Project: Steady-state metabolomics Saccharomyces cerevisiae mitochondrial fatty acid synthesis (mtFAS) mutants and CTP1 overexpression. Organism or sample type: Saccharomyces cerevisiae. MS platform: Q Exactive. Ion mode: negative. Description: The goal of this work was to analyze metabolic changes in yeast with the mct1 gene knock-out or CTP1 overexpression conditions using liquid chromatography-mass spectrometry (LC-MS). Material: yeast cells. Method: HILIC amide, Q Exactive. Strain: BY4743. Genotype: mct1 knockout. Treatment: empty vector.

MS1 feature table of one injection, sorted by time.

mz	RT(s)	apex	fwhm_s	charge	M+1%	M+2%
130.041	617	2.6e6	2	-	-	-
122.036	617	2.5e6	1	-	-	-
134.036	617	2.5e6	2	1	8	-
72.009	617	2.4e6	1	-	-	-
109.041	617	4.3e6	1	-	-	-
132.057	617	2.4e6	1	-	-	-
109.041	618	4.6e6	1	-	-	-
83.025	618	4.5e6	1	-	-	-
91.030	618	3.1e6	1	-	-	-
109.041	619	5.8e6	1	-	-	-
83.025	619	5.4e6	1	-	-	-
91.030	619	4.0e6	1	-	-	-
134.036	619	3.2e6	1	-	-	-
90.010	619	3.1e6	1	-	-	-
122.036	619	3.1e6	1	-	-	-
130.041	619	2.9e6	1	-	-	-
132.057	619	2.8e6	1	1	10	-
98.025	619	2.6e6	1	-	-	-
85.004	620	2.8e6	5	1	3	-
134.895	620	7.7e6	7	-	-	-
261.073	620	7.0e6	6	1	11	3
116.929	620	6.2e6	7	-	-	-
87.009	620	4.3e6	15	1	4	-
85.030	620	3.8e6	14	-	-	-
72.009	620	3.3e6	8	-	-	-
115.004	620	3.0e6	1	-	-	-
131.035	620	2.8e6	31	-	-	-
136.892	620	2.4e6	7	-	-	-
287.054	621	1.7e7	7	1	9	-
190.072	622	1.4e7	9	-	-	-
242.080	622	7.3e6	7	1	8	-
194.906	623	2.4e6	15	-	-	-
117.020	624	2.9e6	11	-	-	-
89.025	624	9.3e6	7	-	-	-
175.061	624	3.0e6	11	1	9	-
106.041	627	4.4e6	2	1	6	-
89.025	628	9.3e6	1	-	-	-
106.041	629	4.9e6	1	-	-	-
258.182	629	2.6e6	22	-	-	-
87.009	630	2.9e6	1	-	-	-
113.025	631	6.1e6	2	-	-	-
71.014	631	1.0e7	6	-	-	-
89.025	632	9.8e6	4	-	-	-
249.055	632	2.7e6	13	1	11	-
89.025	633	8.9e6	3	-	-	-
134.018	634	6.0e6	25	1	2	-
331.948	635	7.1e6	13	1	15	-
113.025	635	5.2e6	3	-	-	-
164.039	635	1.4e7	16	-	-	-
308.992	636	1.2e7	17	-	-	-
275.022	636	6.0e6	13	1	10	3
89.025	638	8.6e6	3	-	-	-
113.025	638	5.5e6	8	-	-	-
321.063	642	2.4e6	22	-	-	-
74.025	643	1.1e7	6	-	-	-
386.969	643	8.9e6	12	1	13	-
422.111	643	2.5e6	9	-	-	-
106.041	643	4.3e6	1	-	-	-
380.029	643	4.1e6	12	1	21	-
178.884	643	2.7e6	9	-	-	-
441.034	643	3.9e6	12	-	-	-
300.018	643	2.6e6	11	-	-	-
106.041	645	4.2e6	1	-	-	-
128.040	645	6.8e6	3	-	-	-
263.071	645	2.6e6	14	1	13	-
467.117	646	3.1e6	12	-	-	-
290.981	646	7.1e6	14	1	9	-
106.041	646	3.9e6	2	-	-	-
195.051	647	7.5e6	29	-	-	-
113.025	647	4.6e6	5	-	-	-
267.011	647	4.4e6	13	-	-	-
133.018	648	6.8e6	2	-	-	-
488.162	648	9.9e6	18	-	-	-
337.023	648	9.1e6	13	1	14	-
231.099	648	3.0e6	13	-	-	-
499.076	648	3.0e6	13	-	-	-
450.107	649	2.7e6	16	-	-	-
146.040	650	3.0e6	4	-	-	-
160.062	650	2.5e6	17	-	-	-
183.971	650	1.9e7	20	-	-	-
190.072	650	1.5e7	21	-	-	-
115.921	650	1.0e7	7	-	-	-
438.071	650	7.5e6	14	1	22	-
133.019	650	6.8e6	14	1	5	-
487.178	651	5.3e6	11	1	23	-
113.025	651	4.1e6	8	-	-	-
281.107	651	3.0e6	19	1	19	-
129.039	651	1.2e7	5	-	-	-
100.934	651	6.3e6	21	-	-	-
116.072	651	5.9e6	22	1	8	-
130.088	651	9.4e6	48	-	-	-
297.022	651	5.8e6	14	-	-	-
314.097	652	2.5e6	11	1	16	-
232.083	652	2.8e6	20	-	-	-
115.921	653	9.9e6	17	-	-	-
109.041	653	2.9e6	6	-	-	-
146.038	653	2.4e6	3	-	-	-
129.039	654	1.6e7	3	-	-	-
146.040	654	5.1e6	3	-	-	-
383.059	654	3.9e6	18	-	-	-
697.147	654	3.0e6	9	-	-	-
109.041	655	3.5e6	10	-	-	-
348.034	655	3.0e6	11	-	-	-
664.118	655	1.7e7	18	1	26	-
696.144	655	1.0e7	11	-	-	-
303.029	655	2.6e6	11	-	-	-
331.055	655	4.1e6	14	-	-	-
146.040	656	6.8e6	4	-	-	-
99.926	656	3.4e6	31	-	-	-
282.065	656	3.0e6	19	-	-	-
227.961	656	3.2e6	19	-	-	-
315.081	657	9.3e6	17	-	-	-
106.041	657	3.2e6	2	-	-	-
165.960	657	4.1e6	19	-	-	-
125.036	657	3.6e6	12	-	-	-
473.090	657	3.1e6	15	-	-	-
304.013	658	3.8e6	12	-	-	-
307.115	658	2.7e6	11	-	-	-
146.041	658	9.8e6	5	-	-	-
245.971	658	6.1e6	20	-	-	-
146.065	658	5.9e6	2	-	-	-
164.072	658	2.8e6	22	-	-	-
349.019	658	4.4e6	12	-	-	-
131.046	659	1.3e7	3	-	-	-
103.060	659	8.0e6	14	-	-	-
114.020	659	4.4e6	3	-	-	-
254.078	659	3.6e6	8	1	10	-
406.002	659	2.4e6	7	-	-	-
382.100	660	1.0e7	8	1	16	-
288.066	660	3.9e6	8	-	-	-
113.025	660	2.9e6	28	-	-	-
162.041	660	8.7e6	14	-	-	-
147.043	660	4.2e6	11	-	-	-
113.036	661	1.1e7	4	-	-	-
130.040	661	2.7e6	14	-	-	-
102.058	661	1.0e7	12	-	-	-
272.089	661	6.7e6	8	-	-	-
146.065	661	4.5e6	4	-	-	-
350.016	662	6.5e6	6	-	-	-
359.029	662	4.5e6	6	-	-	-
357.035	663	1.0e7	7	-	-	-
106.041	663	5.6e6	2	-	-	-
131.051	663	2.8e6	6	-	-	-
146.054	663	2.7e6	3	-	-	-
358.032	664	1.1e7	7	-	-	-
335.017	664	3.3e6	6	-	-	-
111.020	664	2.4e6	9	-	-	-
85.030	665	8.1e6	2	-	-	-
336.001	666	9.3e6	9	1	8	-
366.049	666	5.1e6	10	-	-	-
95.025	666	3.8e6	16	-	-	-
335.003	666	3.2e6	9	-	-	-
301.065	666	2.8e6	8	1	15	-
72.009	666	5.2e6	18	-	-	-
113.036	666	1.7e7	16	-	-	-
112.938	666	1.1e7	4	-	-	-
85.030	667	1.0e7	11	1	8	-
111.009	667	2.8e6	10	-	-	-
129.020	667	1.2e7	15	-	-	-
173.009	667	5.9e6	14	1	10	-
115.921	668	6.9e6	2	-	-	-
321.001	668	3.1e6	10	-	-	-
132.025	669	5.6e6	7	-	-	-
134.035	670	5.8e6	1	1	6	-
343.019	670	1.6e7	17	-	-	-
132.026	671	9.6e6	3	-	-	-
143.976	671	2.8e6	12	-	-	-
474.146	671	4.3e6	12	1	21	-
133.028	671	3.4e6	18	-	-	-
322.981	672	4.2e6	9	-	-	-
71.014	672	1.4e7	4	-	-	-
287.050	672	6.2e6	9	-	-	-
89.044	672	6.0e6	13	-	-	-
320.987	673	1.1e7	10	-	-	-
345.013	673	6.3e6	16	-	-	-
293.099	673	7.3e6	11	1	13	-
133.038	673	3.5e6	17	-	-	-
116.007	674	3.4e6	15	-	-	-
203.068	675	4.0e6	11	-	-	-
132.026	677	1.0e7	6	-	-	-
274.961	677	6.5e6	9	-	-	-
157.026	677	4.5e6	10	-	-	-
158.010	678	1.3e7	11	-	-	-
176.040	678	1.1e7	11	-	-	-
307.115	678	6.3e6	17	-	-	-
217.083	679	5.1e6	17	-	-	-
383.114	679	2.6e6	13	-	-	-
85.030	680	3.4e6	8	-	-	-
389.133	680	5.4e6	11	-	-	-
134.035	681	4.0e6	1	-	-	-
367.046	681	2.4e6	19	-	-	-
316.117	682	4.0e6	11	-	-	-
242.080	682	1.9e7	11	1	9	2
134.035	682	3.3e6	1	-	-	-
389.035	683	6.1e6	8	-	-	-
302.101	683	5.0e6	10	-	-	-
132.026	684	4.6e6	1	-	-	-
200.057	684	1.0e7	10	-	-	-
218.067	685	1.2e7	9	-	-	-
346.029	685	7.6e6	9	-	-	-
303.024	685	7.3e6	10	-	-	-
365.051	685	5.8e6	21	-	-	-
522.098	685	3.6e6	8	1	21	10
113.036	685	4.3e6	4	-	-	-
290.088	686	1.5e7	9	1	14	3
309.102	686	7.2e6	10	-	-	-
123.902	686	2.7e6	7	-	-	-
479.092	686	4.3e6	8	1	16	-
444.118	686	4.1e6	9	-	-	-
160.062	687	2.4e6	8	-	-	-
253.987	687	2.4e6	2	-	-	-
383.985	688	3.8e6	8	-	-	-
117.020	688	2.7e6	4	-	-	-
251.961	689	3.9e6	3	1	8	65
325.056	689	2.4e6	10	1	14	8
110.073	689	3.3e6	3	-	-	-
136.052	690	3.2e6	5	-	-	-
137.036	690	5.8e6	6	-	-	-
421.941	690	2.4e6	10	1	14	29
131.047	690	9.8e6	5	-	-	-
93.046	690	5.8e6	3	1	6	-
378.935	690	3.1e6	9	1	11	-
155.060	690	2.4e6	6	-	-	-
496.179	691	7.9e6	4	1	21	5
446.152	691	2.6e6	3	1	19	-
341.109	691	3.4e6	12	-	-	-
169.986	691	9.2e6	15	-	-	-
347.088	691	9.2e6	4	1	11	7
242.995	691	7.2e6	4	1	8	47
93.046	691	5.5e6	3	1	6	-
184.002	691	7.9e6	18	-	-	-
297.061	691	6.3e6	4	1	9	6
258.990	692	5.3e6	4	1	8	41
338.109	692	4.8e6	4	1	14	-
106.041	692	3.2e6	1	-	-	-
310.969	692	2.9e6	12	-	-	-
131.047	692	7.6e6	8	-	-	-
113.025	693	2.9e6	13	-	-	-
253.948	693	1.1e7	14	-	-	-
221.067	694	3.3e6	17	-	-	-
296.953	694	2.6e6	11	-	-	-
267.963	694	1.2e7	15	-	-	-
106.041	696	3.5e6	1	-	-	-
192.018	696	2.7e6	16	-	-	-
112.041	699	4.5e6	5	-	-	-
214.049	699	3.5e6	9	1	7	-
112.041	700	4.8e6	2	-	-	-
324.914	701	3.2e6	11	-	-	-
96.960	701	9.5e6	2	-	-	-
254.968	701	4.8e6	10	-	-	-
352.945	702	1.1e7	9	1	9	20
338.929	702	8.2e6	10	1	9	22
139.976	702	4.8e6	13	-	-	-
436.906	702	4.7e6	9	1	12	33
240.952	702	3.2e6	10	-	-	-
450.922	702	5.6e6	9	1	12	-
96.963	703	3.4e6	1	-	-	-
144.974	703	2.5e6	12	-	-	-
128.960	704	7.8e6	14	-	-	-
112.041	704	5.5e6	4	-	-	-
352.030	705	9.9e6	9	1	14	43
589.124	705	1.1e7	6	1	25	53
403.556	706	4.4e6	12	-	-	-
512.808	706	3.5e6	9	1	10	-
112.041	706	7.0e6	1	-	-	-
119.035	707	5.6e6	10	-	-	-
250.093	707	1.7e7	10	-	-	-
160.062	707	7.6e6	11	1	9	-
112.041	707	7.5e6	2	1	8	-
220.083	707	6.2e6	11	1	9	-
202.072	707	4.6e6	12	-	-	-
89.025	707	3.4e6	20	-	-	-
172.062	707	2.5e6	11	-	-	-
340.125	707	2.0e7	9	1	14	-
142.051	707	1.4e7	11	1	8	-
190.072	707	6.9e6	12	1	10	-
428.847	707	6.4e6	10	1	10	-
154.051	707	4.7e6	12	1	9	-
526.824	707	4.0e6	8	-	-	-
124.041	707	3.8e6	13	-	-	-
232.083	707	3.6e6	11	-	-	-
130.051	707	2.6e6	8	-	-	-
280.104	707	4.0e6	13	-	-	-
106.041	707	3.9e6	1	-	-	-
321.130	708	4.3e6	4	1	17	-
414.831	708	5.3e6	11	-	-	-
316.854	709	1.6e7	17	1	4	-
332.868	709	5.4e6	12	1	5	11
506.747	709	2.6e6	12	-	-	-
406.772	709	7.6e6	18	-	-	-
217.109	709	4.2e6	3	1	16	-
264.095	709	3.4e6	3	-	-	-
234.084	709	2.6e6	3	-	-	-
281.108	709	1.9e7	3	1	13	6
251.097	709	1.6e7	4	1	12	5
302.839	709	6.2e6	17	-	-	-
318.852	709	4.2e6	14	-	-	-
218.877	710	1.1e7	24	-	-	-
588.711	710	2.8e6	9	-	-	-
492.731	710	2.4e6	13	-	-	-
408.770	710	3.2e6	13	-	-	-
88.041	710	3.1e6	2	-	-	-
568.633	711	3.1e6	19	-	-	-
116.929	711	1.1e7	2	-	-	-
504.749	711	5.5e6	14	-	-	-
490.733	711	5.6e6	14	-	-	-
88.041	712	1.3e7	2	1	4	-
117.020	712	2.8e6	2	-	-	-
115.004	712	1.1e7	3	1	5	-
194.906	712	3.2e6	3	-	-	-
476.718	712	2.4e6	16	-	-	-
278.981	713	8.1e6	2	1	11	-
96.957	713	5.8e6	2	-	-	-
176.934	713	3.5e6	3	-	-	-
175.937	713	3.5e6	2	1	19	-
156.927	713	3.1e6	3	-	-	-
392.756	714	1.2e7	22	-	-	-
252.915	714	4.1e6	2	-	-	-
225.062	714	3.4e6	14	-	-	-
406.066	714	4.2e6	5	1	10	-
439.076	714	3.3e6	5	-	-	-
239.077	714	2.7e6	13	-	-	-
341.935	714	2.7e6	3	-	-	-
482.674	714	1.8e7	21	1	8	-
79.957	715	6.5e6	3	-	-	-
196.885	715	6.2e6	5	-	-	-
656.554	715	5.2e6	17	-	-	-
394.754	715	4.4e6	22	-	-	-
658.551	715	3.5e6	15	-	-	-
484.672	715	8.9e6	21	-	-	-
566.636	715	4.9e6	20	-	-	-
618.598	718	6.5e6	19	-	-	-
96.957	721	1.5e7	2	-	-	-
716.565	722	5.4e6	16	-	-	-
79.957	723	1.1e7	9	-	-	-
446.716	724	1.2e7	19	-	-	-
194.937	724	5.5e6	23	-	-	-
410.756	724	2.4e6	14	-	-	-
580.641	725	1.2e7	18	-	-	-
582.638	725	6.4e6	17	-	-	-
814.533	725	3.2e6	15	-	-	-
134.916	725	2.9e6	25	-	-	-
448.712	725	2.4e6	18	-	-	-
270.839	726	1.6e7	20	-	-	-
718.563	726	3.6e6	16	-	-	-
408.759	726	1.3e7	18	-	-	-
620.595	726	4.3e6	19	-	-	-
310.793	726	1.5e7	22	-	-	-
816.530	727	2.4e6	14	-	-	-
680.606	727	5.2e6	16	-	-	-
546.680	727	2.8e6	14	-	-	-
180.922	727	5.3e6	23	-	-	-
678.609	728	9.0e6	16	-	-	-
272.837	728	3.3e6	18	-	-	-
179.883	728	5.0e6	9	-	-	-
912.500	729	4.9e6	9	-	-	-
236.877	729	2.5e6	13	-	-	-
259.839	729	6.9e6	23	-	-	-
233.883	729	4.8e6	17	-	-	-
508.723	730	4.1e6	10	-	-	-
778.574	730	9.7e6	11	-	-	-
776.577	730	1.5e7	10	-	-	-
914.498	730	4.2e6	10	-	-	-
780.572	730	3.6e6	9	-	-	-
644.648	730	4.7e6	14	-	-	-
97.965	731	2.7e6	7	-	-	-
194.934	731	4.7e6	3	-	-	-
79.957	731	1.9e7	9	-	-	-
370.803	732	1.0e7	7	-	-	-
79.957	733	1.6e7	1	-	-	-
194.934	733	6.3e6	1	-	-	-
98.959	734	5.2e6	17	-	-	-
79.957	734	1.8e7	3	-	-	-
97.960	734	1.3e7	3	-	-	-
194.934	734	7.2e6	1	-	-	-
196.932	734	3.8e6	12	-	-	-
715.870	735	2.9e6	5	-	-	-
98.965	735	1.5e7	23	-	-	-
97.964	735	3.1e6	4	-	-	-
347.060	735	3.9e6	13	1	20	-
579.946	736	3.4e6	6	-	-	-
97.960	736	1.3e7	1	-	-	-
195.927	737	3.7e6	10	-	-	-
741.998	737	2.5e6	5	1	28	23
79.957	737	1.7e7	1	-	-	-
97.960	737	1.3e7	4	-	-	-
176.917	737	1.1e7	11	-	-	-
607.078	737	6.7e6	6	1	35	-
445.027	738	4.5e6	7	-	-	-
128.036	738	1.9e7	10	-	-	-
132.031	738	6.7e6	22	-	-	-
352.833	739	9.9e6	5	-	-	-
392.050	739	7.7e6	5	1	15	-
488.756	739	6.2e6	5	-	-	-
194.934	739	5.0e6	1	-	-	-
294.083	740	1.6e7	8	-	-	-
218.905	740	8.4e6	5	-	-	-
472.782	740	5.5e6	4	-	-	-
138.971	740	3.4e6	8	-	-	-
196.885	740	2.6e6	7	-	-	-
